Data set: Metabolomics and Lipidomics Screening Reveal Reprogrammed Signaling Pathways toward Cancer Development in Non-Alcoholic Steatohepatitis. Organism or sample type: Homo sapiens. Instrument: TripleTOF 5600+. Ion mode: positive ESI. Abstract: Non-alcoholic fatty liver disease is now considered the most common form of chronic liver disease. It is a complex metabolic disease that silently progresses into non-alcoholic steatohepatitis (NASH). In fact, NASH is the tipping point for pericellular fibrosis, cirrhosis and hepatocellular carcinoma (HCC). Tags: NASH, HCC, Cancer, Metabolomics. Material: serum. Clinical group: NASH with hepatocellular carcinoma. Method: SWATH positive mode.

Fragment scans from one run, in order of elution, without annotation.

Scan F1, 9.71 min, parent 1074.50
BEGIN PEAKS
1039.3334	27.6
1044.9634	35.0
1050.3979	43.9
1050.6021	28.8
1051.3922	37.5
1051.5227	35.3
1052.6191	30.2
1053.4154	100.0
1054.4156	53.9
1055.5436	42.9
1057.6217	50.4
1059.1591	32.7
1060.1168	27.9
1060.8417	34.0
1061.3538	35.4
1061.4425	27.7
1062.0182	35.5
1062.1406	35.4
1062.9047	35.3
1063.1357	40.1
1063.6378	27.8
1064.2889	26.5
1064.5341	33.0
1065.1659	36.6
1065.3175	31.6
1065.5067	31.5
1065.5551	70.6
1066.5459	51.6
1067.5634	34.0
1068.6271	33.1
1069.1133	29.2
1069.3015	28.0
1069.5879	97.0
1070.0765	30.5
1070.5970	51.7
1071.4558	39.4
END PEAKS

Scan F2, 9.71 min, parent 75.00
BEGIN PEAKS
51.0183	2.4
53.0008	10.1
53.0386	7.1
55.0535	7.7
56.0479	2.1
58.0272	3.9
58.0638	8.9
59.0477	100.0
60.0500	11.6
60.0786	3.2
61.0381	13.0
69.0432	21.3
70.0639	12.5
72.0807	7.3
END PEAKS

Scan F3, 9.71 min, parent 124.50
BEGIN PEAKS
51.0232	3.5
55.0540	7.7
56.0495	7.8
58.0652	100.0
59.0476	19.4
59.0712	23.0
60.0802	5.1
60.9858	4.3
65.0388	33.0
67.0504	9.1
68.0495	4.6
69.0706	5.8
70.0661	14.6
72.0803	12.7
73.0642	18.1
77.0393	26.3
79.0530	11.1
81.0664	11.5
83.0511	4.4
84.0433	8.9
91.0552	21.8
92.0517	4.7
93.0337	4.7
93.0578	9.7
100.1118	4.2
103.0528	5.6
106.0661	7.2
107.0683	7.1
108.0772	5.1
109.0125	7.3
114.0837	6.3
115.0582	5.2
117.0587	5.3
118.0869	64.6
121.0270	8.0
122.1005	4.6
END PEAKS

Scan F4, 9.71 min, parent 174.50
BEGIN PEAKS
55.0541	28.6
57.0697	38.5
59.0491	27.1
69.0695	18.6
73.0630	30.5
89.0600	37.9
91.0534	22.4
103.0386	24.2
105.0676	18.3
107.0721	44.1
117.0670	22.0
120.0806	20.7
121.0306	23.5
130.0865	19.3
133.0681	25.8
133.0992	17.8
135.0462	48.6
135.1152	20.2
141.0674	17.6
141.9594	17.7
149.0251	84.3
149.1146	18.7
150.0292	17.7
151.1133	17.1
156.0817	19.3
157.0912	42.4
158.0958	25.6
160.0990	21.3
161.1018	24.2
162.1136	100.0
163.0389	36.9
163.1332	85.4
164.1405	23.0
165.0971	20.3
169.0889	22.6
170.0943	27.8
END PEAKS

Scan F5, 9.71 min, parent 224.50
BEGIN PEAKS
55.0530	12.0
59.0485	16.9
69.0690	12.0
73.0638	46.7
77.0365	18.9
79.0530	19.2
91.0530	25.4
93.0696	28.6
111.1155	13.7
119.0844	15.7
121.0639	18.5
129.0679	18.3
131.0834	12.1
134.1015	12.3
141.0033	16.3
145.1002	19.8
149.0233	95.0
150.0273	15.1
155.0709	14.1
159.0678	27.7
165.0535	25.1
171.0978	30.4
173.0810	20.6
177.0550	31.9
177.1261	15.0
179.1066	13.7
189.0724	13.1
203.1438	18.5
205.1570	100.0
206.1676	13.3
207.1639	29.0
211.0942	18.9
217.1067	36.3
219.1774	22.4
220.1848	45.1
222.1090	17.8
END PEAKS

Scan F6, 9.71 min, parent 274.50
BEGIN PEAKS
57.0700	2.9
121.0289	2.9
149.0226	100.0
150.0248	11.7
175.1453	2.1
177.1088	2.5
201.0444	7.4
205.0859	10.5
206.0878	2.2
212.1600	2.1
223.0978	3.4
231.1316	2.2
240.1589	9.9
241.1704	2.7
251.1972	3.8
253.1216	4.2
255.1142	3.5
255.1756	2.2
258.1078	3.0
END PEAKS

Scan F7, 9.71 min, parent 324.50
BEGIN PEAKS
112.8958	46.8
114.8941	26.6
133.0869	37.0
155.0910	34.3
157.0922	32.7
180.1040	27.1
181.0919	31.2
199.1711	32.9
201.1110	73.4
205.0871	37.6
207.1157	29.3
213.1027	30.8
225.1093	32.5
241.1008	63.3
242.1012	28.3
245.1341	28.5
253.1431	32.2
255.1176	68.5
267.1607	27.2
275.2016	34.8
277.1410	31.3
287.1051	34.6
299.1421	35.1
301.1395	100.0
302.1087	54.5
302.1580	26.7
303.1290	43.0
305.1554	42.0
306.1717	30.6
307.2511	49.6
309.1810	39.8
311.1525	28.2
315.1355	60.7
317.1216	58.4
319.1384	28.4
321.1719	26.0
END PEAKS

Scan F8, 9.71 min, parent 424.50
BEGIN PEAKS
89.0589	29.1
133.0869	55.4
149.0236	38.5
185.1182	100.0
197.0853	42.0
207.0342	46.5
221.0842	50.3
241.1246	30.3
295.1066	47.7
296.0970	29.7
307.1757	34.0
327.1971	35.0
335.2014	32.9
341.0158	31.8
357.1773	29.7
371.2310	31.7
385.1505	51.3
401.1973	67.5
402.2352	30.0
403.1916	34.7
403.2222	36.1
405.1980	34.7
405.2520	42.1
406.2286	30.3
409.1835	74.4
411.1160	48.2
413.2532	53.4
415.2044	56.5
415.2612	38.3
416.2294	39.7
417.1668	52.0
417.2346	32.2
419.1710	49.1
419.3173	30.4
420.1889	36.7
421.2100	60.1
END PEAKS

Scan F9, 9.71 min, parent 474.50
BEGIN PEAKS
89.0591	47.8
133.0856	78.3
147.0644	29.5
177.1115	46.0
207.0296	23.1
221.0837	24.5
265.1447	16.8
281.0508	24.4
287.1437	17.9
295.1015	18.1
327.2006	29.7
341.0178	77.3
342.0221	29.7
343.0176	20.7
369.1211	32.9
370.1187	19.5
371.2283	18.3
415.2578	27.5
429.0894	51.2
430.0885	21.4
431.0944	21.0
445.1232	100.0
446.1214	50.8
447.1157	26.3
453.2123	35.5
459.1827	21.7
459.2822	26.2
460.1639	19.4
462.1604	19.0
463.2268	21.7
467.2681	21.4
468.2057	17.7
469.1989	18.3
470.2618	21.1
471.2469	22.8
472.2851	33.0
END PEAKS

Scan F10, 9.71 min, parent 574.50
BEGIN PEAKS
133.0858	35.5
295.2036	27.2
301.1347	26.9
313.2155	46.3
331.2267	83.2
349.2353	42.5
367.2491	43.5
389.2328	37.3
543.2819	41.7
551.2147	30.7
551.2831	54.2
552.2534	37.2
553.2639	87.5
554.2421	45.5
555.2623	45.4
556.2935	37.4
557.0805	23.4
557.3546	25.9
559.3262	42.4
560.3160	77.5
561.3892	31.8
562.3280	27.8
563.2560	31.0
563.4263	28.6
564.3629	54.0
565.2670	95.8
566.2647	41.8
567.2703	100.0
568.2552	22.9
569.2902	65.8
570.3145	32.1
571.2753	31.2
END PEAKS

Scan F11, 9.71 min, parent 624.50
BEGIN PEAKS
89.0585	14.8
133.0849	27.3
166.0870	13.0
177.1113	12.9
221.0859	14.8
355.0698	57.5
356.0708	20.8
357.0683	15.9
589.3541	16.9
601.2680	39.6
602.2667	19.4
604.3459	24.2
606.3577	21.0
608.3804	25.8
610.1840	81.7
611.1852	54.6
611.3275	16.9
612.1827	40.9
613.1933	20.3
613.3199	65.7
614.1909	13.3
614.3243	22.9
615.3182	16.3
615.4471	18.1
616.4327	15.7
617.4787	37.5
618.4753	17.0
619.2237	13.3
619.3912	100.0
619.4875	22.4
620.2507	14.5
620.3796	34.6
620.7496	14.0
END PEAKS

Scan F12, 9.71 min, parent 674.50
BEGIN PEAKS
89.0585	9.0
133.0847	17.6
177.1122	9.0
355.0698	6.2
429.0923	7.8
633.3704	7.8
635.3648	7.0
641.8860	9.0
650.4012	15.3
650.8930	6.3
651.3830	6.5
652.4019	24.4
653.2163	6.3
653.3377	7.1
653.3929	7.3
655.3450	23.1
656.3133	10.3
656.3823	6.9
657.3449	100.0
658.3480	37.2
659.3427	17.4
660.3422	9.3
663.8943	14.3
664.3999	22.8
665.4015	8.9
669.3148	12.5
670.3067	8.2
671.3239	16.9
672.4025	36.7
672.9048	12.8
END PEAKS

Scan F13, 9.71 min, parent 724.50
BEGIN PEAKS
89.0583	10.6
133.0856	28.4
177.0840	17.2
177.1106	18.8
331.1817	9.8
696.3809	13.5
698.7897	29.5
699.2859	37.8
699.7814	17.0
700.7737	10.1
701.3826	34.8
701.9353	9.7
702.3446	11.8
702.4177	12.5
704.8889	18.2
705.3846	18.5
705.8825	13.2
706.4173	17.0
707.9225	41.7
708.4282	30.8
710.2650	14.0
710.4262	11.1
713.3394	27.7
715.3517	25.7
715.8647	11.2
716.4334	100.0
716.9385	41.3
717.3558	24.3
717.4220	17.6
717.9649	10.9
718.3759	32.4
720.3791	10.5
721.4139	15.2
721.9042	11.3
722.4225	9.8
END PEAKS

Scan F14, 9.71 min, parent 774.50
BEGIN PEAKS
133.0850	21.2
743.4249	19.9
751.2584	19.0
751.9395	37.0
752.4547	32.3
752.8572	20.6
753.4528	18.0
754.3741	21.7
755.3647	26.9
757.3476	53.6
758.2312	37.6
758.3671	26.0
759.2389	19.7
759.3754	100.0
759.8817	23.4
760.2245	21.8
760.3779	27.1
760.4588	45.2
760.9707	31.9
761.3897	93.1
762.4091	27.7
763.4009	32.0
764.3816	18.6
765.4719	18.1
767.3495	18.1
767.4657	18.7
769.3528	18.7
769.7164	22.4
770.2216	27.1
770.9343	31.0
771.4363	43.4
771.6891	18.7
771.8788	31.1
771.9376	20.9
772.0782	27.9
772.4494	28.4
END PEAKS

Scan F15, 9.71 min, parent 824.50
BEGIN PEAKS
801.3699	95.2
801.4868	57.5
802.4945	37.6
803.4134	49.4
803.9015	37.5
804.4105	43.5
804.4922	52.9
805.4250	100.0
806.4366	60.2
806.7458	41.0
807.5093	46.1
807.9116	43.6
808.1647	39.9
808.4611	43.8
808.8314	60.2
809.3209	44.8
810.2726	44.7
811.2983	46.0
812.4951	40.1
813.3304	43.7
813.4894	43.9
814.9752	37.8
815.5065	48.5
815.9091	42.6
816.1073	36.7
816.3156	72.3
816.5043	52.1
817.2752	41.4
817.4747	47.5
818.2897	54.6
819.7384	47.4
821.5255	46.3
821.7631	36.8
END PEAKS

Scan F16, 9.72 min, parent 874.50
BEGIN PEAKS
850.5220	56.7
851.4937	72.6
852.3065	100.0
852.5049	58.8
853.2717	86.6
853.5202	82.5
853.7819	61.1
854.4948	64.8
856.0321	65.0
856.3536	70.8
857.3754	90.7
857.5019	61.0
858.2982	61.0
859.0421	62.7
860.3247	61.3
860.5331	71.4
862.3362	61.2
862.7781	74.9
863.2606	69.4
863.7797	74.7
864.2940	71.3
864.4852	67.2
867.0320	63.3
867.4877	65.5
868.3304	75.5
868.5168	99.3
870.0184	57.6
870.5278	63.3
871.7236	83.3
872.3134	77.7
872.5229	83.6
END PEAKS

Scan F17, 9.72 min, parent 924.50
BEGIN PEAKS
894.3294	51.7
902.8014	54.9
903.0695	43.6
904.3208	60.2
904.5625	60.3
904.8115	49.9
905.0714	51.0
905.2949	54.0
906.5568	41.5
906.8115	56.1
907.2977	49.9
907.5336	39.5
908.0679	48.8
908.3219	45.9
908.5618	99.9
908.8080	100.0
909.0597	82.4
909.3190	72.9
909.5575	77.1
909.8178	54.2
910.5444	60.4
911.3074	43.7
912.3191	69.8
912.5733	66.8
912.8050	44.9
914.3209	52.0
914.5661	44.9
915.3235	71.9
916.5558	50.2
917.5430	58.5
918.3032	46.0
918.8015	46.1
919.3078	54.4
919.5620	44.0
922.0560	41.7
922.5666	49.3
END PEAKS

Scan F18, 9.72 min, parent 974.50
BEGIN PEAKS
936.8261	34.3
940.5787	36.0
943.8481	35.1
947.3205	34.4
947.5822	33.5
950.5756	52.1
951.5468	39.5
952.5790	32.8
953.5842	37.1
954.0835	35.3
954.5653	58.9
955.8354	37.9
956.5551	57.4
957.5632	49.8
958.5787	71.7
959.8320	36.3
960.0995	32.8
960.5953	51.7
960.8562	32.2
962.8108	34.7
963.3233	32.2
963.5990	33.0
964.0980	62.7
964.3503	86.2
964.5963	100.0
964.8508	49.2
965.0948	32.2
965.5836	38.2
967.8459	58.5
968.0884	33.1
968.3408	46.7
968.6043	35.7
970.8449	39.0
971.6035	39.1
971.8486	32.3
972.0790	35.6
END PEAKS

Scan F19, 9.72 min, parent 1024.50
BEGIN PEAKS
992.1237	41.8
992.6194	27.0
992.8850	27.1
994.3633	28.8
997.0902	28.1
997.4291	27.8
999.1176	29.7
999.3755	26.2
1000.6035	30.6
1001.8866	27.2
1002.1083	40.2
1002.3547	25.4
1002.6058	37.7
1004.3051	25.4
1005.3936	24.4
1005.5856	65.8
1006.0020	53.7
1006.4987	100.0
1006.9979	45.7
1010.1077	33.4
1010.5042	28.3
1011.1182	24.6
1016.1219	30.0
1016.4694	26.4
1016.6190	27.4
1016.9807	28.2
1017.3787	25.6
1018.6109	38.9
1019.6344	27.4
1019.8872	41.5
1020.1354	29.2
1020.3841	36.3
1020.6406	40.7
1021.5330	43.4
1022.5129	43.4
1022.6013	36.3
END PEAKS

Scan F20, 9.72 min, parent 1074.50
BEGIN PEAKS
888.3471	34.8
1046.1481	30.3
1047.1443	39.0
1048.4077	42.6
1050.2169	36.6
1050.6353	37.8
1050.9143	60.4
1051.4076	31.5
1051.5775	45.5
1052.6443	30.3
1053.4324	100.0
1054.4172	88.7
1055.1600	30.3
1055.3594	41.8
1056.1284	37.7
1057.6708	32.9
1058.3688	30.2
1058.6433	36.8
1059.1393	48.1
1060.4885	40.6
1060.8812	41.9
1063.3727	36.9
1064.6504	41.9
1065.3064	47.1
1065.5537	56.0
1066.5570	44.6
1067.4005	48.3
1067.6257	51.0
1068.6239	33.1
1069.1309	31.7
1069.5859	94.6
1070.5869	35.6
1071.5640	42.1
1071.9375	33.2
1072.1725	30.4
1072.6486	47.2
END PEAKS

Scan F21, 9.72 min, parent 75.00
BEGIN PEAKS
53.0011	13.7
53.0378	10.0
54.0099	6.3
55.0517	8.0
56.0503	6.4
58.0258	3.4
58.0619	7.1
59.0483	100.0
60.0472	13.4
60.0603	2.6
60.0806	4.9
61.0384	27.7
63.9977	3.6
65.0355	5.5
68.0502	4.2
69.0442	23.7
70.0636	8.1
71.0696	2.9
72.0450	5.8
72.0802	2.9
73.0638	5.8
END PEAKS

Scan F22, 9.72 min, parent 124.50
BEGIN PEAKS
55.0552	4.2
56.0518	5.0
58.0668	58.7
59.0500	20.5
59.0733	22.2
60.0545	3.4
61.0408	7.9
65.0392	13.4
67.0550	3.6
69.0713	6.0
70.0650	14.3
72.0806	8.3
73.0652	20.1
77.0385	14.8
79.0546	5.0
84.0439	3.4
86.0728	4.1
89.0626	3.9
91.0544	11.4
92.0539	7.0
93.0568	13.1
105.0351	8.3
107.0668	3.3
108.0806	5.2
109.0123	5.6
113.1003	4.0
114.0723	9.1
114.0935	9.4
115.0783	4.0
116.0704	6.5
118.0877	100.0
119.0825	12.4
120.0912	6.2
121.0278	5.9
122.0676	3.5
122.0974	11.2
END PEAKS

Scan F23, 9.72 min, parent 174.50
BEGIN PEAKS
55.0553	22.8
57.0710	36.4
59.0487	18.0
69.0705	18.5
73.0656	37.1
77.0400	22.0
84.9616	13.4
89.0615	51.1
91.0554	27.2
101.0980	17.5
103.0426	22.5
105.0714	22.3
107.0721	51.0
110.0742	14.1
111.0797	13.8
117.0608	19.3
120.0830	14.3
125.0972	16.7
128.0597	17.0
130.0664	13.2
131.0852	13.9
133.0325	13.9
133.0672	19.0
135.0446	29.3
135.1025	30.3
149.0246	61.4
150.0309	14.8
151.1129	19.6
157.0863	20.6
159.0742	15.2
160.0915	14.0
162.1135	100.0
163.0399	34.1
163.1334	81.2
170.0997	15.7
171.1472	15.1
END PEAKS

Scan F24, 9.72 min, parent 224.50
BEGIN PEAKS
59.0494	18.1
73.0647	54.7
77.0377	20.5
91.0534	28.5
93.0694	17.9
121.0281	16.4
121.0631	21.8
129.0663	17.3
131.1038	15.0
133.1015	12.7
141.0001	13.5
143.0818	17.7
145.0986	18.4
149.0223	95.7
150.0260	16.1
155.0702	20.7
159.0639	38.5
160.0713	14.3
161.0969	18.0
165.0532	40.1
171.1005	19.0
173.0827	18.6
177.0547	18.9
177.1260	20.3
191.0484	15.1
205.1567	100.0
206.1620	13.7
207.1618	35.2
209.1020	14.8
211.0998	18.5
213.1477	14.9
217.1091	38.1
219.1785	17.8
220.1832	55.2
221.1770	12.6
222.1169	19.0
END PEAKS

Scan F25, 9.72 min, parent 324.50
BEGIN PEAKS
89.0604	31.2
112.8969	35.9
133.0861	35.7
149.0255	32.6
163.0936	33.0
187.1162	30.6
197.9283	31.6
199.1709	37.5
201.1119	25.0
205.0980	33.2
209.1045	28.2
237.0963	25.8
241.0990	69.9
255.1139	42.6
256.1027	37.1
259.1238	41.9
265.1559	31.9
275.1666	30.1
283.2339	36.7
284.0993	59.0
289.1667	28.7
293.1895	28.9
295.2137	28.9
301.1339	100.0
302.1137	44.0
303.1349	26.8
307.1308	29.6
309.1169	24.7
309.2095	33.4
311.1482	27.3
313.2192	33.6
315.1453	42.4
317.1218	83.8
318.1259	32.3
319.1262	58.8
321.1259	65.4
END PEAKS

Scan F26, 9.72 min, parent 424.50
BEGIN PEAKS
87.0441	31.2
89.0578	66.6
112.8967	45.7
133.0855	66.7
149.0243	41.6
177.1158	40.5
185.1164	36.4
195.1302	40.1
197.0807	31.1
207.0312	57.5
221.0843	61.6
223.1386	29.8
255.1832	30.8
293.1382	44.1
295.0996	63.5
305.1804	33.3
341.0207	49.2
367.1935	36.7
369.1252	29.8
384.2591	30.4
386.1623	29.2
402.1163	31.1
405.2462	59.5
407.1758	31.2
409.1934	100.0
410.1859	68.8
411.2148	39.0
414.2728	34.6
415.1899	42.1
415.2582	66.3
417.2139	57.3
419.1648	37.7
419.2183	40.8
420.2085	30.1
421.1657	42.3
421.2275	45.4
END PEAKS

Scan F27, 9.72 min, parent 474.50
BEGIN PEAKS
89.0605	51.9
133.0883	96.1
147.0663	31.9
177.1140	37.9
195.1249	21.6
207.0338	27.9
221.0890	32.2
221.1415	15.2
239.1512	22.1
281.0544	19.2
283.1805	26.7
324.9876	16.5
327.2086	19.2
341.0188	92.7
342.0207	28.4
343.0257	15.9
369.1272	24.7
371.2308	23.6
419.2277	15.4
429.0928	68.4
430.0925	34.7
431.0970	17.8
437.2543	17.0
445.1210	100.0
446.1264	38.8
447.1230	32.8
453.2155	36.5
459.1739	19.2
459.2822	36.7
460.2884	24.9
461.2311	15.8
462.1465	15.7
463.2603	43.0
469.2070	17.6
471.2061	16.3
472.2875	21.7
END PEAKS

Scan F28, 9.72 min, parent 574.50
BEGIN PEAKS
89.0581	21.4
133.0876	38.5
177.1138	19.3
221.0871	20.8
295.2052	24.9
313.2191	61.3
331.2282	100.0
332.2291	18.6
349.2397	54.7
367.2507	43.3
389.2388	25.4
459.2755	18.9
543.2923	28.7
545.3431	19.4
547.3358	25.8
551.2556	18.3
552.2886	18.8
553.2622	39.8
553.3225	27.2
555.2405	20.2
559.3416	29.2
560.3132	63.0
561.3184	21.0
562.3441	18.4
563.3591	28.0
564.2777	25.4
564.3638	31.2
565.2703	65.7
566.2709	20.5
567.2720	70.7
567.3290	33.0
568.2793	30.0
569.3036	60.9
570.2933	18.6
571.2837	19.3
572.2903	18.6
END PEAKS

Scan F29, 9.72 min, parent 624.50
BEGIN PEAKS
89.0598	12.2
133.0855	28.9
166.0865	18.0
177.1121	24.6
221.0852	11.7
355.0712	45.0
356.0685	20.0
357.0687	11.9
589.3474	14.5
601.2686	53.8
602.2779	22.6
604.3568	17.5
605.2303	16.7
606.3679	30.3
607.2520	13.3
607.4025	14.7
608.3961	29.7
610.1879	97.4
611.1918	52.1
611.3442	23.5
612.1832	52.4
613.1885	20.9
613.3246	85.4
614.3292	31.9
615.3419	11.6
615.4544	21.5
617.4749	39.6
618.3591	11.9
618.4794	12.2
619.3904	100.0
619.4813	17.1
619.7526	14.5
620.3885	38.3
620.4940	12.2
621.2835	11.4
END PEAKS

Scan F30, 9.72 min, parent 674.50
BEGIN PEAKS
89.0603	5.6
133.0848	17.4
177.1105	11.6
429.0880	8.1
430.0913	5.0
650.3929	6.3
651.3184	6.4
651.4057	5.0
652.3466	4.9
652.4089	8.4
653.3094	6.2
655.2927	6.7
655.3737	10.7
657.3523	100.0
658.3492	35.9
659.3489	21.9
660.3500	11.0
663.8977	14.4
664.3950	10.6
664.9019	6.5
666.4039	6.5
669.3187	13.1
670.3626	7.1
671.3187	20.6
672.3340	7.8
672.4117	15.2
672.9075	10.7
END PEAKS

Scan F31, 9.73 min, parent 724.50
BEGIN PEAKS
133.0856	41.7
177.0870	19.8
177.1116	22.0
698.7945	31.1
699.2893	30.2
699.7797	27.4
701.3746	57.3
702.3920	19.1
703.3737	31.6
704.8773	27.1
705.3897	39.2
707.9200	36.0
708.4290	42.1
711.2925	27.1
713.3276	40.8
715.3544	52.3
715.8484	22.0
716.3610	27.5
716.4330	100.0
716.9399	52.8
717.3674	39.1
717.4352	28.8
717.7626	20.1
718.2627	30.7
718.3668	25.5
718.4221	18.3
722.4385	17.5
END PEAKS

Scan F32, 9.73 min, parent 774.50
BEGIN PEAKS
133.0857	27.7
177.1131	26.6
503.1113	24.1
751.3806	31.5
751.8970	24.0
751.9575	24.7
752.4348	58.3
755.7499	26.8
756.4667	24.6
757.0580	23.3
757.2609	22.0
757.3668	47.5
758.2293	39.9
758.3741	26.1
759.3820	79.4
759.8843	50.2
760.2212	22.0
760.3733	37.9
760.4680	77.8
760.8880	26.1
760.9736	41.3
761.2361	23.3
761.3969	100.0
762.4132	48.3
763.4319	48.9
764.4061	25.4
764.7287	24.1
766.4781	22.1
770.9289	30.5
771.2830	34.0
771.4680	37.4
771.8898	27.1
772.2832	23.5
772.4738	22.9
END PEAKS

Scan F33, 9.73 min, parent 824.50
BEGIN PEAKS
801.4081	67.9
801.7137	39.8
801.8694	31.7
803.4030	44.9
804.4088	36.0
804.5016	45.1
805.0024	41.9
805.4354	100.0
807.2528	30.9
809.3313	39.0
809.4440	38.1
809.6640	35.8
810.4733	36.1
811.2663	45.2
811.8568	40.0
812.4913	35.0
812.9019	48.0
814.9504	32.3
816.1094	42.3
816.4999	39.3
816.9149	57.3
818.3206	40.4
820.4786	43.4
821.1465	37.2
822.2944	40.3
END PEAKS

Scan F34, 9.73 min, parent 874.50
BEGIN PEAKS
850.5281	44.6
852.2964	55.4
852.7866	66.4
853.0309	65.1
853.2792	84.2
853.5357	82.8
853.7805	45.8
855.0182	47.5
855.3126	54.1
856.3748	56.9
856.5278	80.1
856.7944	51.5
857.3173	54.3
857.5365	48.8
858.2897	63.8
859.2945	49.0
859.5344	58.7
859.9993	47.5
863.5322	60.0
864.5052	47.7
865.5155	49.1
867.3152	54.5
868.5362	54.8
869.5172	100.0
870.5421	48.0
872.5450	50.8
END PEAKS

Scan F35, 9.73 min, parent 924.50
BEGIN PEAKS
895.5343	36.9
898.0624	30.4
898.3060	40.3
900.5403	40.6
904.3190	39.8
904.5473	34.7
904.8138	44.0
905.5620	38.9
906.0583	30.4
906.2449	34.7
907.7910	36.5
908.0767	36.3
908.3137	47.6
908.5607	67.1
908.8085	100.0
909.0686	73.9
909.3077	69.6
909.5641	62.9
909.8044	36.5
911.5447	34.8
912.3116	33.2
912.5554	53.6
913.5563	53.6
914.2955	30.6
915.3409	29.8
915.5756	37.3
915.8237	45.9
916.5820	38.3
917.7975	29.9
918.2978	41.8
918.5493	34.2
919.0638	34.8
919.3225	33.9
919.5668	47.8
920.3146	34.0
END PEAKS

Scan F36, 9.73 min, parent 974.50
BEGIN PEAKS
951.5765	53.1
951.8474	60.3
952.2923	85.7
953.3354	74.7
954.3357	56.0
954.5592	60.4
955.8224	50.4
956.5739	77.8
957.5510	79.3
959.3332	63.3
960.0944	47.7
960.3403	50.5
960.6064	79.4
961.0835	53.5
961.3574	76.8
961.5889	95.5
962.5829	79.5
963.8445	100.0
964.1049	49.3
964.3481	86.9
964.5963	76.9
964.8475	66.6
965.1008	57.9
965.5812	46.3
967.3237	63.6
967.5966	63.7
967.8486	52.3
968.1015	52.1
968.3601	56.5
968.8763	52.0
969.3696	47.9
969.5822	52.3
970.0885	65.3
970.3458	46.4
971.3569	47.9
972.5402	62.5
END PEAKS

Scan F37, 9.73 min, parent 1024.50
BEGIN PEAKS
988.3572	33.2
990.3687	37.5
992.1241	34.6
992.3632	32.4
995.8574	57.5
996.6080	50.1
998.1116	37.5
999.6261	33.4
1000.6277	36.7
1001.8366	39.8
1002.1164	36.8
1002.8933	41.7
1003.1296	44.0
1004.6017	35.8
1005.6073	45.2
1006.0047	77.8
1006.3179	48.2
1006.4937	100.0
1006.9974	60.1
1007.3552	31.4
1010.3572	31.7
1012.6251	35.8
1013.1284	37.9
1014.4451	40.0
1014.8658	31.5
1015.6200	38.0
1015.9000	45.5
1016.0793	31.8
1016.6003	48.5
1017.6224	44.4
1018.6176	38.1
1019.6367	39.1
1019.8859	66.9
1020.1162	38.1
1021.5092	65.7
1021.8632	31.8
END PEAKS

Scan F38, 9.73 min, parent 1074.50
BEGIN PEAKS
888.3580	31.3
1043.3910	35.3
1047.8998	27.9
1050.4370	27.8
1050.6296	36.6
1051.0248	33.1
1051.3750	34.2
1052.8853	32.9
1053.4432	62.3
1053.6425	32.9
1054.4242	56.0
1055.1340	45.4
1055.3035	38.0
1056.3331	30.3
1056.4041	27.8
1057.3900	35.6
1057.6470	38.2
1057.9362	33.0
1058.8993	33.0
1059.0070	45.8
1059.2778	50.7
1059.6150	50.7
1060.6561	45.8
1062.4052	59.7
1064.1487	27.9
1064.4668	28.1
1065.5511	43.5
1066.5326	56.3
1066.6215	33.2
1067.4303	47.2
1067.6418	58.6
1069.3883	35.7
1069.5651	57.7
1069.6403	39.7
1070.6217	40.8
1071.5861	100.0
END PEAKS

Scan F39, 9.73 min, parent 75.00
BEGIN PEAKS
50.0166	4.1
51.0225	3.7
53.0025	9.2
53.0387	5.0
55.0554	2.1
59.0538	100.0
60.0442	5.4
60.0819	6.2
61.0392	13.5
67.0468	2.8
69.0446	28.9
70.0653	6.3
72.0424	2.4
72.0812	7.3
END PEAKS

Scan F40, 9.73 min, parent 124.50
BEGIN PEAKS
58.0654	59.9
59.0492	17.7
59.0723	14.7
65.0378	21.2
67.0536	4.1
69.0725	5.3
70.0659	23.1
72.0801	10.7
73.0648	19.4
77.0364	10.2
79.0555	7.3
81.0710	6.5
84.0449	4.6
84.9626	4.3
86.0966	4.3
89.0610	5.6
91.0541	12.0
92.0552	4.8
93.0596	7.9
94.0271	4.8
100.0772	4.1
104.0458	4.8
105.0722	5.5
106.0630	3.9
107.0728	12.3
108.0822	9.8
109.0097	4.3
109.0783	5.6
111.0853	3.9
114.0916	4.4
115.0589	5.4
118.0861	100.0
119.0903	5.6
120.0779	8.9
121.0284	10.1
122.0949	9.0
END PEAKS
